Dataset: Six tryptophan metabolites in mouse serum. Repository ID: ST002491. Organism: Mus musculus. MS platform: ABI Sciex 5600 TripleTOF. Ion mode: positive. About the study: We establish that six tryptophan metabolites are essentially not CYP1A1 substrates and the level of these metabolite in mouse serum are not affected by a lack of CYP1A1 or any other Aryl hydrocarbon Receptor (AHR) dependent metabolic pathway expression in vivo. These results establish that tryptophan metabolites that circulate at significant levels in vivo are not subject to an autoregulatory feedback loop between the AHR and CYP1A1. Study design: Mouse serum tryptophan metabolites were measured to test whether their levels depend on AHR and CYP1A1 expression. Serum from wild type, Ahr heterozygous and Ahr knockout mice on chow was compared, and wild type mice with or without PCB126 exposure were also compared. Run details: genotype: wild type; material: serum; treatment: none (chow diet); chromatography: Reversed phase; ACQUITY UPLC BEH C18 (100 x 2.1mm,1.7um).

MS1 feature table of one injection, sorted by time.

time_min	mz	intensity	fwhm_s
0.87	110.008	1.3e4	8
0.95	226.951	3.4e4	8
0.95	158.963	9.5e3	10
1.08	203.051	3.0e5	10
1.08	383.114	2.7e5	8
1.08	385.120	8.8e3	8
1.08	140.067	7.5e3	16
1.08	261.009	3.1e3	10
1.12	365.104	6.0e4	8
1.12	97.028	6.9e3	8
1.12	85.027	3.0e3	8
1.17	449.074	2.1e4	8
1.17	429.092	5.7e3	8
1.17	471.057	5.7e3	8
1.17	493.039	3.2e3	8
1.30	689.207	5.2e4	10
1.34	160.132	8.0e4	13
1.38	118.086	3.7e4	8
1.38	217.068	1.1e4	8
1.43	613.156	5.5e5	8
1.43	615.156	9.3e4	8
1.43	308.085	8.6e4	8
1.43	484.115	3.4e4	8
1.43	79.021	2.3e4	8
1.43	635.139	2.3e4	8
1.43	123.054	1.1e4	10
1.43	169.035	1.1e4	8
1.43	278.572	9.2e3	16
1.43	130.085	5.9e3	18
1.43	63.997	3.4e3	8
1.43	130.049	2.9e3	34
1.47	333.086	9.9e4	16
1.47	355.068	1.2e4	16
1.56	215.015	8.6e3	23
1.56	335.976	3.5e3	13
1.73	101.023	3.7e3	28
1.77	182.081	2.5e4	21
1.77	165.054	1.1e4	21
1.77	136.075	8.4e3	21
1.81	267.058	5.8e3	21
